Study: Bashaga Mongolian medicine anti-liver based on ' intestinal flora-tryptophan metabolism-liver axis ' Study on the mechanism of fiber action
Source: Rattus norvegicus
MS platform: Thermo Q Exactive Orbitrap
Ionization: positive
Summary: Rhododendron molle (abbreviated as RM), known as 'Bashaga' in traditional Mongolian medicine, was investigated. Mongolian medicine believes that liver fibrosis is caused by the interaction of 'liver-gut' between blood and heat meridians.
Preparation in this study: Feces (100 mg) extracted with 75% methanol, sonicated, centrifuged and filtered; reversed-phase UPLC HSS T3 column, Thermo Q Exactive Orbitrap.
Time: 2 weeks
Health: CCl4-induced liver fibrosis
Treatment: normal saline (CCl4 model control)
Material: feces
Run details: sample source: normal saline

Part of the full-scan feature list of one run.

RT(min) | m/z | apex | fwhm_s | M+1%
6.70 | 203.180 | 1.2e6 | 11 | -
6.70 | 135.117 | 1.1e6 | 9 | -
6.70 | 275.201 | 1.1e6 | 9 | -
6.70 | 201.164 | 1.1e6 | 9 | -
6.70 | 261.185 | 1.1e6 | 9 | -
6.70 | 133.101 | 1.0e6 | 9 | -
6.70 | 529.272 | 9.5e5 | 9 | -
6.70 | 263.201 | 9.1e5 | 9 | -
6.70 | 147.117 | 8.3e5 | 9 | -
6.70 | 411.358 | 7.9e5 | 9 | -
6.70 | 301.216 | 7.7e5 | 9 | -
6.70 | 149.133 | 7.4e5 | 9 | -
6.70 | 207.138 | 7.3e5 | 9 | -
6.70 | 181.122 | 7.0e5 | 9 | -
6.70 | 492.241 | 6.8e5 | 9 | -
6.70 | 159.117 | 6.2e5 | 11 | -
6.70 | 291.196 | 6.2e5 | 11 | -
6.70 | 239.143 | 5.3e5 | 9 | -
6.70 | 248.148 | 5.3e5 | 9 | -
6.70 | 249.185 | 5.3e5 | 11 | -
6.70 | 121.101 | 5.3e5 | 9 | -
6.70 | 145.101 | 5.2e5 | 15 | -
6.70 | 528.264 | 5.2e5 | 9 | -
6.70 | 177.127 | 4.9e5 | 9 | -
6.70 | 119.086 | 4.8e5 | 11 | -
6.70 | 832.453 | 4.6e5 | 15 | -
6.70 | 167.107 | 4.5e5 | 11 | -
6.70 | 493.293 | 4.5e5 | 28 | -
6.70 | 502.293 | 4.2e5 | 6 | -
6.70 | 163.148 | 4.1e5 | 9 | -
6.70 | 187.148 | 3.7e5 | 11 | -
6.70 | 387.326 | 3.7e5 | 9 | -
6.70 | 193.123 | 3.4e5 | 13 | -
6.70 | 131.086 | 3.3e5 | 13 | -
6.70 | 217.195 | 3.0e5 | 9 | -
6.70 | 237.185 | 3.0e5 | 13 | -
6.70 | 514.318 | 2.9e5 | 6 | -
6.70 | 405.315 | 2.9e5 | 13 | -
6.70 | 105.070 | 2.7e5 | 17 | -
6.70 | 471.309 | 2.7e5 | 11 | -
6.70 | 163.112 | 2.6e5 | 11 | -
6.70 | 229.159 | 2.5e5 | 9 | -
6.70 | 675.319 | 2.1e5 | 24 | -
6.70 | 223.169 | 2.0e5 | 17 | -
6.70 | 155.107 | 2.0e5 | 17 | -
6.70 | 837.409 | 2.0e5 | 17 | -
6.70 | 409.295 | 1.7e5 | 30 | -
6.74 | 351.253 | 1.4e6 | 22 | -
6.74 | 192.066 | 1.3e6 | 11 | -
6.74 | 298.310 | 9.5e5 | 9 | 27
6.74 | 564.332 | 8.2e5 | 9 | 36
6.74 | 331.248 | 6.0e5 | 6 | -
6.74 | 599.369 | 5.6e5 | 9 | -
6.74 | 511.303 | 4.8e5 | 28 | -
6.74 | 568.340 | 3.4e5 | 9 | -
6.74 | 546.322 | 2.4e5 | 9 | -
6.74 | 595.349 | 2.3e5 | 17 | -
6.74 | 174.055 | 2.0e5 | 9 | -
6.74 | 501.356 | 2.0e5 | 15 | -
6.74 | 110.519 | 1.8e5 | 37 | -
6.74 | 186.956 | 1.8e5 | 39 | -
6.74 | 213.164 | 1.3e5 | 13 | -
6.74 | 153.091 | 1.3e5 | 30 | -
6.74 | 487.305 | 1.0e5 | 26 | -
6.77 | 600.358 | 1.9e6 | 11 | 30
6.77 | 337.253 | 1.8e6 | 9 | -
6.77 | 413.266 | 9.3e5 | 9 | -
6.77 | 542.321 | 8.0e5 | 11 | 36
6.77 | 670.364 | 6.2e5 | 26 | 41
6.77 | 371.241 | 5.5e5 | 11 | -
6.77 | 475.282 | 3.6e5 | 24 | -
6.77 | 256.146 | 3.3e5 | 9 | -
6.77 | 471.347 | 3.0e5 | 15 | -
6.77 | 605.312 | 2.3e5 | 11 | -
6.77 | 191.143 | 1.2e5 | 13 | -
6.81 | 426.358 | 1.5e6 | 9 | -
6.81 | 415.188 | 7.4e5 | 9 | -
6.81 | 233.190 | 3.7e5 | 11 | -
6.81 | 391.336 | 3.4e5 | 7 | -
6.81 | 245.154 | 2.8e5 | 9 | -
6.81 | 335.220 | 2.3e5 | 7 | -
6.81 | 278.220 | 1.8e5 | 22 | -
6.81 | 137.096 | 1.7e5 | 11 | -
6.81 | 494.296 | 1.4e5 | 20 | -
6.85 | 419.331 | 1.3e6 | 9 | 29
6.85 | 441.373 | 1.1e6 | 9 | 36
6.85 | 427.321 | 7.1e5 | 9 | -
6.85 | 397.310 | 4.3e5 | 24 | -
6.85 | 203.143 | 3.6e5 | 11 | -
6.85 | 445.332 | 3.0e5 | 13 | -
6.85 | 231.174 | 2.7e5 | 13 | -
6.85 | 379.299 | 2.6e5 | 11 | -
6.85 | 407.330 | 2.3e5 | 24 | -
6.85 | 329.248 | 1.7e5 | 11 | -
6.88 | 498.327 | 6.8e5 | 15 | -
6.88 | 293.211 | 5.9e5 | 15 | 21
6.88 | 374.326 | 3.2e5 | 7 | -
6.88 | 317.699 | 1.6e5 | 13 | -
6.92 | 391.245 | 5.2e5 | 28 | 26
6.92 | 342.337 | 2.0e5 | 13 | -
